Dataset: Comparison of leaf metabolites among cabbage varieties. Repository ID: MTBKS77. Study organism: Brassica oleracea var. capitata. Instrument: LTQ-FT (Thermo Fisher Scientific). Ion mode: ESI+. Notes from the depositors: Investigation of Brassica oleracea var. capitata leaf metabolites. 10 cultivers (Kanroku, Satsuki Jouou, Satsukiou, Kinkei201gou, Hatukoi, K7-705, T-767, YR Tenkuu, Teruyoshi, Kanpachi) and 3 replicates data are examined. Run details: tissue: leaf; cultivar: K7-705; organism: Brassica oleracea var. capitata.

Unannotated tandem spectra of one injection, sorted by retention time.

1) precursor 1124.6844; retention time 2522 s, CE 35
**>50%** 1066.5811,1065.6171
**15-50%** 1106.6406,1105.6970
**<15%** 1096.7183,1067.5750,1038.6360,1037.6501,995.6824,994.4990

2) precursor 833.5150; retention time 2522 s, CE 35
**>50%** 809.5327,573.4557
**15-50%** 816.3456,815.1277,810.9315,808.4686,758.8535,703.6104,702.7590,577.1515

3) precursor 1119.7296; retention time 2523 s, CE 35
**>50%** 1092.8223,1075.7283,962.4781,837.4598
**15-50%** 1008.6721,910.6989,819.7854,765.2871,737.8465,654.4156

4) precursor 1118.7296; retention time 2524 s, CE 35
**>50%** 1091.4336,739.6508
**15-50%** 1005.6033,753.6026,715.7718,514.4789
**<15%** 993.8718,765.1333,640.4204

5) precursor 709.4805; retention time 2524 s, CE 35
**>50%** 597.5305
**<15%** 691.3792,611.3337,593.6776,561.7476,499.3752,467.2853,453.2564,449.2333,447.5380

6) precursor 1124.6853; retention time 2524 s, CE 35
**>50%** 1066.6000,1065.6127
**15-50%** 1106.6295,1105.6201
**<15%** 1096.5632,1095.5833,1038.6340,995.6166,994.5452,863.4240

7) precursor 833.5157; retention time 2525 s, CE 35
**>50%** 573.3968
**15-50%** 815.4549,810.4236,809.5475,808.6966,760.7784,758.9559,702.5131,553.7514,317.2039

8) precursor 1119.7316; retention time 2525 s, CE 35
**>50%** 1091.5691,823.3551,525.8042
**15-50%** 988.5513,986.7791,877.2549
**<15%** 926.4541,910.3572,602.5385,588.3280

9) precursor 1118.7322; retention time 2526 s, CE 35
**>50%** 1091.7612
**15-50%** 1091.0837,1028.4402,1008.5720,985.7598,960.6292,956.4534,796.6036,519.2766,485.9928

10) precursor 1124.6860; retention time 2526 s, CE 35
**>50%** 1066.6503
**15-50%** 1106.6078,1065.7659
**<15%** 1105.5793,1096.6282,1038.6743,995.5754,994.6177,864.4104

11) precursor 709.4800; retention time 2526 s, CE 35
**>50%** 597.5364
**<15%** 691.7430,691.1374,662.9348,611.4907,596.9170,541.7913,471.4558,392.4667,329.2883

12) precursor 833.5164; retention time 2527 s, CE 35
**>50%** 810.1513,809.3766,758.9543,573.5203
**15-50%** 814.5719,808.4079,801.9715,555.4117,415.3798,317.1751

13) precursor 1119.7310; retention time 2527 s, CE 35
**>50%** 1101.6469,1091.7161,1073.5123,1058.5771,1005.6060
**15-50%** 1092.4486,1075.7357,1061.4210,837.4205,751.4597

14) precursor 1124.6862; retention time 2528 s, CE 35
**>50%** 1066.6182,1065.6000
**15-50%** 1106.6096
**<15%** 1105.6230,1096.7854,1095.5552,1038.6017,1037.5890,995.6042,994.7061

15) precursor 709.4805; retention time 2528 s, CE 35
**>50%** 597.4803
**15-50%** 691.2914,596.8423
**<15%** 654.2434,638.4515,611.6263,574.9171,453.2445,329.3778,224.9449

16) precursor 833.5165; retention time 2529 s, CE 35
**>50%** 810.4207,809.7160,808.7367,758.7805,573.6739,572.8343,317.2663
**15-50%** 815.2935,811.3721,738.1130

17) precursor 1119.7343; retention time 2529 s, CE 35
**>50%** 1008.8588,919.4976,914.5734,829.6689,789.2239,775.5206,736.7758,720.4620,715.5734,623.1677

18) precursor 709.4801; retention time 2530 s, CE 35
**>50%** 597.5201
**15-50%** 611.4944
**<15%** 691.2576,629.5200,574.9784,508.8916,485.2965,453.2751,449.1347,317.3503

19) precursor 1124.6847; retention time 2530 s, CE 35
**>50%** 1066.6049
**15-50%** 1106.6597,1065.5908
**<15%** 1105.6741,1096.8014,1062.5421,1038.5930,995.5842,994.6904,864.6449

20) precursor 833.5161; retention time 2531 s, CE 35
**>50%** 810.4210,809.5320,573.5705
**15-50%** 816.0622,815.1388,801.6331,759.8833,759.2131,647.4578,317.3124

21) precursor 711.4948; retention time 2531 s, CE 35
**>50%** 599.4798
**<15%** 693.5840,613.4890,597.9102

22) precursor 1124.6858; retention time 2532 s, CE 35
**>50%** 1066.6221
**15-50%** 1106.6249,1065.6622
**<15%** 1105.6587,1096.6327,1038.6240,995.6481,994.6187,899.5507

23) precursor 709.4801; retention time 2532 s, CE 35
**>50%** 597.5026
**<15%** 691.2751,611.4110,541.1826,505.4553

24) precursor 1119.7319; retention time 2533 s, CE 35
**>50%** 1091.5149
**15-50%** 1092.3330,1073.6970,1048.6349,1023.3264,799.5992,779.5805,729.5858,669.3041,604.3018

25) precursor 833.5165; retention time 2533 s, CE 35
**>50%** 809.6047,573.4655
**15-50%** 815.2167,810.5208,808.7353,759.2939,735.8315,317.2270
**<15%** 688.3393,589.5546

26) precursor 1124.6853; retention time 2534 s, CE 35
**>50%** 1066.6215,1065.6033
**15-50%** 1106.6584,1105.6477
**<15%** 1096.6982,1038.7520,1037.6406,995.5902,994.6169,863.5555

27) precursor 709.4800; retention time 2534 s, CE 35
**>50%** 597.4912
**15-50%** 596.7120
**<15%** 691.3657,611.7341,595.7642,585.3415,575.4357,500.4554,449.3665,325.4052

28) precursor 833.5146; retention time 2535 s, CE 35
**>50%** 815.2624,810.0434,809.4255,573.3661
**15-50%** 824.2981,814.4745,808.3472,702.3300,576.8269,317.2171

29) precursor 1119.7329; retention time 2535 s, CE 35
**>50%** 1091.7169,994.4407,962.8019,900.4001,893.3989,876.7151,867.0809
**15-50%** 1100.8927,916.6274,702.4612

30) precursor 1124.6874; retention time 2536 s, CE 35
**>50%** 1066.6493,1065.6779
**15-50%** 1106.6670,1105.7096
**<15%** 1096.7502,1095.7031,1038.6580,1037.6670,995.5852,994.6111

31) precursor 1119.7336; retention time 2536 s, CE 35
**>50%** 1092.6434,1091.5168,1063.9692,1055.1006,1009.3682,865.4622,669.2116,588.5061
**15-50%** 1014.9014,962.9781

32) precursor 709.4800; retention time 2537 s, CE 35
**>50%** 597.4680
**<15%** 691.4485,611.4073

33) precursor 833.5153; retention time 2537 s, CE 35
**>50%** 810.0657,809.2680,745.2724,573.3764
**15-50%** 815.8073,814.9784,811.0230,759.6706,758.8033,317.3380

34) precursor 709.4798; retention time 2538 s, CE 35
**>50%** 597.4141
**<15%** 611.3594,299.2694

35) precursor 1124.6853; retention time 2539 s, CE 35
**>50%** 1066.6240,1065.6324
**15-50%** 1106.6190,1105.6564
**<15%** 1096.7185,1095.7181,1038.6791,1037.5940,995.6346,994.6191

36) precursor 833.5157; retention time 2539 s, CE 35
**>50%** 809.7302,758.8690,573.4865
**15-50%** 815.2038,808.5723,751.6691,702.6028,577.2897,548.1236,317.3302

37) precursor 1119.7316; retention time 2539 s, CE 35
**>50%** 1091.6313,1087.4148,1009.6201,963.7750,911.4091,828.8611,542.3918
**15-50%** 1090.7906,961.6371,463.4838

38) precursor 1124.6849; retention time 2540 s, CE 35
**>50%** 1066.5837
**15-50%** 1106.6406,1065.6089
**<15%** 1105.7041,1096.6125,1038.6278,1037.7869,995.6646,994.6003,864.5303

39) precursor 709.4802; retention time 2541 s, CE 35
**>50%** 597.5183
**<15%** 691.5706,612.2707,611.3785,592.2128,575.5070,505.3854,471.0303,419.2231,364.1625

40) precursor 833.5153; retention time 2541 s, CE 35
**>50%** 810.5547,809.7825,573.3987
**15-50%** 814.7927,808.4316,802.2972,758.8539,751.6625,723.5266,703.2377

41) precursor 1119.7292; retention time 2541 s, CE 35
**>50%** 1092.9269,1021.4321,1005.6147,962.6072,763.5251,610.5056,414.2518
**15-50%** 1076.5961,1008.9031,653.0771

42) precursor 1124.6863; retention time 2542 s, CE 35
**>50%** 1066.5947
**15-50%** 1106.6345,1065.6448
**<15%** 1105.6476,1096.6436,1067.7258,1038.7443,995.6289,994.5750,864.5267

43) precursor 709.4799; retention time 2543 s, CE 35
**>50%** 597.5519
**<15%** 691.1020,611.5822,579.5164,575.3898,467.2200,453.2265,317.3250

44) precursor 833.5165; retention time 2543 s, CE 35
**>50%** 815.4807,810.1935,809.3394,758.6595,573.5520
**15-50%** 810.8156,808.6220,759.5994,734.9691,317.2789

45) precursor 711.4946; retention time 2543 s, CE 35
**>50%** 599.5584
**<15%** 639.5628,613.5699,598.5077,597.6773,585.3179,563.6675,529.2809,459.3441,318.2528

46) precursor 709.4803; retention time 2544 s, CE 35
**>50%** 597.4998
**<15%** 691.5363,611.5530,596.8376,575.3748

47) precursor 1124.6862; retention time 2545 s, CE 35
**>50%** 1066.6172,1065.6926
**15-50%** 1106.6295,1105.6305
**<15%** 1096.5599,1095.5487,1038.6670,995.5413,994.5935,863.4926

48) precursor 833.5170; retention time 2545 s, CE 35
**>50%** 809.6519,573.2614,317.3467
**15-50%** 810.7150,792.9732,759.0743,751.9851,735.5743,702.3049,554.3895

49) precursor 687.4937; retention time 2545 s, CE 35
**>50%** 607.4875,589.4564,575.2452
**15-50%** 669.4860,599.4845,595.4793,579.5406,409.4227,331.6880,310.0626

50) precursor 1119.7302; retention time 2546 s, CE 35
**>50%** 1101.6101,1075.4832
**15-50%** 1092.7336,1091.7861,942.5118,930.5449,847.5791,736.2330,714.5488,683.3250

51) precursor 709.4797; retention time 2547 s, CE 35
**>50%** 597.4291
**<15%** 673.4840,638.4727,611.3493,555.2057,523.5036,471.4990,447.2148,433.3139,303.0793

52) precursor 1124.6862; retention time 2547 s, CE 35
**>50%** 1066.6292,1065.6260
**15-50%** 1106.6448,1105.6329
**<15%** 1096.6256,1038.6471,1037.6716,995.6116,994.6013,863.5326

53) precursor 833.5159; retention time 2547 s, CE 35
**>50%** 809.9324,759.2134,573.2982
**15-50%** 817.6821,815.7795,811.1703,808.7098,801.1139,745.0181,694.7491

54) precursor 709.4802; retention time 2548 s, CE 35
**>50%** 597.3798
**15-50%** 611.5176
**<15%** 691.4459,672.8746,629.4431,613.1533,523.5032,485.4589,471.4105,452.9724

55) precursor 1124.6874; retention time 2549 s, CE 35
**>50%** 1066.6284
**15-50%** 1106.6881,1065.6394
**<15%** 1105.7711,1096.6321,1067.5687,1038.6270,995.5948,994.6218

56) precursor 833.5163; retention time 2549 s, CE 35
**>50%** 809.7751,573.5251
**15-50%** 815.3113,808.9445,759.0151,750.7889,702.4477,553.9504,549.6913,317.2051

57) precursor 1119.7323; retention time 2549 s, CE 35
**>50%** 1093.0671,1091.5376,962.5438,954.7046,796.6907,588.0940
**15-50%** 1075.9669,887.2798,843.9038,580.8965

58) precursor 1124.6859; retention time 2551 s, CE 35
**>50%** 1066.6351
**15-50%** 1106.6239,1065.6558
**<15%** 1105.6696,1096.7688,1095.7875,1038.6248,995.5586,994.5370,864.4503

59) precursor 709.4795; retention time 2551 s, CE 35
**>50%** 597.4724
**<15%** 691.3943,611.3253,598.1012,575.6984

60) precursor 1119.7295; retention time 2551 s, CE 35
**>50%** 1091.7263,1075.4882,906.6484
**15-50%** 1102.4468,1009.6245,913.5840,877.5178,825.5431,685.1602,576.3982
